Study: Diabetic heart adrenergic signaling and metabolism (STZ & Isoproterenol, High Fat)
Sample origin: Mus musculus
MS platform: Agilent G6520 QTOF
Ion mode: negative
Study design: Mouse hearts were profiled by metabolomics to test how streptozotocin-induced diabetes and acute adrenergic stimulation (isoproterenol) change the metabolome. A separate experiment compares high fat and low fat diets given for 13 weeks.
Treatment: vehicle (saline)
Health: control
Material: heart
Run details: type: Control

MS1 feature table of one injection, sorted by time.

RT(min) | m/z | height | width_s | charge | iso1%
3.30 | 337.079 | 1.1e3 | 27 | - | -
3.31 | 369.106 | 2.2e3 | 13 | 1 | 31
3.31 | 434.219 | 2.1e3 | 8 | 1 | 39
3.33 | 434.216 | 2.0e3 | 12 | 1 | 41
3.33 | 303.192 | 1.9e3 | 7 | - | -
3.33 | 914.514 | 1.6e3 | 27 | - | -
3.33 | 271.089 | 1.5e3 | 15 | - | -
3.33 | 743.492 | 1.1e3 | 9 | 1 | 42
3.33 | 832.475 | 9.1e2 | 24 | - | -
3.35 | 141.007 | 1.3e3 | 74 | - | -
3.35 | 392.251 | 9.0e2 | 11 | - | -
3.36 | 391.257 | 2.8e3 | 15 | 1 | 31
3.36 | 406.139 | 2.5e3 | 58 | - | -
3.36 | 863.526 | 2.2e3 | 71 | - | -
3.36 | 446.319 | 1.8e3 | 11 | 1 | 25
3.36 | 307.144 | 1.6e3 | 12 | - | -
3.36 | 788.488 | 1.2e3 | 36 | 1 | 55
3.36 | 305.202 | 9.5e2 | 9 | - | -
3.36 | 282.238 | 9.5e2 | 8 | - | -
3.40 | 841.476 | 4.2e3 | 17 | 1 | 54
3.40 | 839.499 | 2.5e3 | 46 | - | -
3.40 | 849.570 | 1.5e3 | 69 | - | -
3.40 | 600.210 | 1.3e3 | 34 | - | -
3.40 | 604.540 | 1.1e3 | 51 | - | -
3.40 | 588.405 | 9.6e2 | 16 | - | -
3.40 | 223.084 | 8.2e2 | 9 | - | -
3.41 | 791.498 | 2.2e3 | 19 | - | -
3.41 | 323.151 | 1.4e3 | 15 | - | -
3.41 | 410.214 | 9.2e2 | 10 | - | -
3.43 | 769.496 | 1.8e3 | 4 | - | -
3.43 | 399.233 | 1.1e3 | 11 | - | -
3.43 | 711.910 | 8.7e2 | 43 | - | -
3.43 | 92.921 | 8.6e2 | 40 | - | -
3.43 | 278.041 | 8.5e2 | 24 | - | -
3.45 | 275.153 | 3.8e3 | 14 | 1 | 21
3.45 | 216.022 | 2.3e3 | 12 | - | -
3.45 | 143.030 | 1.4e3 | 22 | - | -
3.45 | 620.572 | 1.2e3 | 55 | - | -
3.45 | 339.093 | 8.8e2 | 8 | - | -
3.46 | 862.524 | 3.7e3 | 30 | - | -
3.46 | 110.027 | 1.4e3 | 33 | - | -
3.46 | 271.092 | 1.2e3 | 27 | - | -
3.46 | 95.007 | 1.0e3 | 33 | - | -
3.46 | 443.249 | 9.5e2 | 12 | - | -
3.46 | 606.556 | 8.5e2 | 18 | - | -
3.46 | 445.253 | 8.1e2 | 7 | - | -
3.48 | 218.022 | 1.2e3 | 15 | - | -
3.50 | 847.591 | 2.2e3 | 105 | - | -
3.50 | 590.418 | 1.8e3 | 14 | 1 | 34
3.50 | 222.085 | 1.7e3 | 55 | - | -
3.51 | 900.540 | 2.2e3 | 37 | - | -
3.51 | 875.528 | 1.4e3 | 35 | - | -
3.51 | 445.347 | 1.4e3 | 30 | - | -
3.51 | 820.517 | 1.0e3 | 9 | - | -
3.51 | 283.121 | 9.8e2 | 6 | - | -
3.53 | 165.066 | 2.8e3 | 60 | - | -
3.53 | 285.084 | 2.7e3 | 32 | - | -
3.53 | 602.419 | 1.6e3 | 22 | - | -
3.53 | 381.263 | 1.3e3 | 7 | - | -
3.53 | 829.512 | 1.2e3 | 30 | - | -
3.53 | 246.040 | 8.0e2 | 17 | - | -
3.53 | 315.122 | 7.9e2 | 10 | - | -
3.55 | 383.277 | 3.4e3 | 13 | - | -
3.55 | 599.206 | 2.0e3 | 59 | - | -
3.55 | 770.460 | 1.6e3 | 11 | - | -
3.55 | 850.531 | 8.1e2 | 4 | - | -
3.56 | 874.526 | 2.5e3 | 36 | - | -
3.56 | 858.499 | 1.1e3 | 31 | - | -
3.58 | 860.511 | 4.3e3 | 27 | 1 | 52
3.58 | 242.065 | 3.9e3 | 38 | - | -
3.58 | 828.513 | 2.4e3 | 28 | - | -
3.58 | 743.454 | 2.3e3 | 13 | - | -
3.58 | 209.071 | 2.2e3 | 14 | - | -
3.58 | 341.146 | 1.6e3 | 7 | - | -
3.58 | 391.235 | 1.5e3 | 9 | - | -
3.60 | 343.246 | 3.9e3 | 14 | - | -
3.60 | 114.022 | 3.1e3 | 31 | - | -
3.60 | 986.560 | 2.0e3 | 23 | 1 | 66
3.60 | 901.543 | 1.2e3 | 33 | 1 | 47
3.60 | 479.155 | 1.1e3 | 38 | - | -
3.60 | 384.278 | 1.1e3 | 12 | - | -
3.60 | 411.305 | 1.1e3 | 10 | - | -
3.60 | 959.616 | 1.0e3 | 8 | - | -
3.61 | 923.461 | 1.1e3 | 33 | - | -
3.61 | 96.998 | 9.5e2 | 14 | - | -
3.63 | 249.168 | 1.5e3 | 7 | - | -
3.63 | 385.289 | 1.3e3 | 15 | - | -
3.63 | 464.293 | 8.8e2 | 6 | - | -
3.65 | 924.460 | 1.8e3 | 41 | 1 | 50
3.65 | 337.082 | 1.0e3 | 7 | - | -
3.65 | 283.016 | 1.0e3 | 30 | - | -
3.65 | 393.231 | 8.8e2 | 10 | - | -
3.65 | 603.424 | 8.0e2 | 18 | - | -
3.66 | 735.382 | 1.2e3 | 15 | - | -
3.66 | 311.147 | 1.1e3 | 14 | - | -
3.66 | 842.496 | 1.1e3 | 9 | - | -
3.68 | 413.224 | 1.2e3 | 16 | - | -
3.68 | 167.096 | 8.3e2 | 18 | - | -
3.70 | 922.457 | 2.1e3 | 44 | - | -
3.70 | 733.368 | 1.6e3 | 17 | 1 | 72
3.71 | 175.138 | 3.0e3 | 17 | - | -
3.71 | 135.108 | 2.9e3 | 18 | - | -
3.71 | 219.126 | 2.0e3 | 15 | - | -
3.71 | 121.093 | 1.6e3 | 14 | - | -
3.71 | 258.060 | 1.6e3 | 55 | - | -
3.71 | 149.123 | 1.4e3 | 15 | - | -
3.71 | 153.081 | 1.4e3 | 17 | - | -
3.71 | 413.232 | 1.1e3 | 11 | - | -
3.71 | 499.339 | 1.1e3 | 5 | - | -
3.71 | 959.608 | 1.1e3 | 14 | - | -
3.71 | 395.211 | 1.0e3 | 6 | - | -
3.71 | 443.122 | 1.0e3 | 8 | - | -
3.71 | 168.979 | 8.9e2 | 18 | - | -
3.71 | 177.080 | 8.8e2 | 13 | - | -
3.73 | 349.200 | 2.4e3 | 16 | - | -
3.73 | 161.122 | 1.3e3 | 15 | - | -
3.73 | 147.107 | 1.0e3 | 13 | - | -
3.73 | 788.502 | 1.0e3 | 16 | 1 | 61
3.75 | 409.217 | 4.0e3 | 16 | 1 | 32
3.75 | 677.427 | 3.9e3 | 11 | 1 | 54
3.75 | 793.493 | 3.7e3 | 7 | 1 | 49
3.75 | 229.182 | 3.5e3 | 18 | - | -
3.75 | 243.052 | 1.8e3 | 27 | - | -
3.75 | 1115.803 | 1.6e3 | 23 | - | -
3.75 | 1159.935 | 1.5e3 | 25 | - | -
3.75 | 479.285 | 1.2e3 | 18 | - | -
3.75 | 401.148 | 9.9e2 | 15 | - | -
3.75 | 1131.739 | 9.5e2 | 14 | - | -
3.75 | 163.138 | 8.7e2 | 16 | - | -
3.75 | 253.079 | 8.7e2 | 22 | - | -
3.75 | 412.223 | 8.1e2 | 13 | - | -
3.76 | 679.442 | 2.9e3 | 13 | 1 | 42
3.76 | 511.302 | 2.5e3 | 16 | - | -
3.76 | 193.111 | 2.1e3 | 17 | - | -
3.76 | 177.153 | 1.7e3 | 21 | - | -
3.76 | 681.457 | 1.5e3 | 13 | 1 | 44
3.76 | 606.440 | 1.3e3 | 7 | - | -
3.76 | 195.127 | 1.1e3 | 5 | - | -
3.76 | 215.155 | 9.9e2 | 15 | - | -
3.76 | 422.213 | 9.5e2 | 26 | - | -
3.78 | 574.426 | 3.4e3 | 20 | 1 | 41
3.78 | 653.429 | 1.9e3 | 11 | 1 | 45
3.78 | 351.209 | 1.2e3 | 8 | - | -
3.78 | 221.139 | 1.1e3 | 9 | - | -
3.78 | 849.563 | 1.0e3 | 17 | - | -
3.78 | 217.106 | 8.8e2 | 8 | - | -
3.79 | 387.186 | 3.9e3 | 9 | - | -
3.79 | 411.216 | 2.4e3 | 12 | - | -
3.79 | 1161.785 | 2.0e3 | 18 | 1 | 51
3.81 | 1116.808 | 1.3e3 | 18 | 1 | 72
3.81 | 286.246 | 1.1e3 | 6 | - | -
3.81 | 1118.779 | 9.4e2 | 11 | - | -
3.81 | 542.277 | 8.9e2 | 12 | - | -
3.83 | 319.247 | 4.3e3 | 13 | 1 | 34
3.83 | 369.281 | 1.4e3 | 6 | - | -
3.83 | 299.239 | 1.3e3 | 11 | - | -
3.83 | 260.233 | 1.3e3 | 10 | - | -
3.83 | 655.444 | 1.3e3 | 15 | - | -
3.83 | 802.525 | 1.1e3 | 49 | - | -
3.83 | 762.480 | 1.1e3 | 29 | - | -
3.84 | 605.436 | 2.8e3 | 24 | - | -
3.84 | 326.198 | 2.6e3 | 6 | - | -
3.84 | 361.288 | 1.7e3 | 15 | - | -
3.84 | 318.234 | 1.7e3 | 15 | - | -
3.84 | 629.429 | 1.6e3 | 13 | 1 | 53
3.84 | 844.494 | 1.5e3 | 23 | - | -
3.84 | 391.263 | 1.3e3 | 13 | - | -
3.84 | 682.555 | 9.2e2 | 5 | - | -
3.86 | 310.135 | 2.3e3 | 32 | - | -
3.86 | 260.230 | 1.5e3 | 11 | - | -
3.86 | 870.514 | 8.3e2 | 12 | - | -
3.88 | 826.486 | 2.5e3 | 43 | - | -
3.88 | 631.444 | 1.9e3 | 11 | 1 | 40
3.88 | 818.497 | 1.2e3 | 6 | - | -
3.89 | 515.258 | 2.8e3 | 19 | 1 | 38
3.89 | 485.293 | 2.6e3 | 16 | 1 | 41
3.89 | 607.446 | 1.8e3 | 11 | 1 | 56
3.89 | 851.526 | 1.0e3 | 24 | - | -
3.91 | 231.198 | 2.0e3 | 17 | - | -
3.91 | 616.442 | 1.8e3 | 10 | - | -
3.91 | 828.497 | 1.6e3 | 34 | - | -
3.91 | 369.274 | 1.6e3 | 7 | - | -
3.91 | 383.297 | 1.4e3 | 14 | - | -
3.91 | 1090.802 | 1.4e3 | 16 | - | -
3.91 | 487.298 | 9.0e2 | 11 | - | -
3.91 | 1106.740 | 8.5e2 | 17 | - | -
3.93 | 291.218 | 2.5e3 | 15 | - | -
3.93 | 481.267 | 1.8e3 | 12 | 1 | 32
3.93 | 606.436 | 1.4e3 | 9 | - | -
3.94 | 1138.798 | 2.8e3 | 15 | 1 | 69
3.94 | 607.442 | 2.3e3 | 12 | 1 | 44
3.94 | 489.319 | 1.8e3 | 14 | - | -
3.94 | 869.503 | 1.5e3 | 52 | 1 | 60
3.94 | 302.360 | 1.2e3 | 11 | - | -
3.96 | 341.199 | 4.4e3 | 23 | 1 | 29
3.96 | 945.597 | 2.4e3 | 25 | - | -
3.96 | 825.505 | 1.7e3 | 34 | - | -
3.96 | 812.509 | 1.4e3 | 50 | - | -
3.96 | 1091.803 | 1.1e3 | 12 | - | -
3.96 | 788.489 | 9.9e2 | 7 | - | -
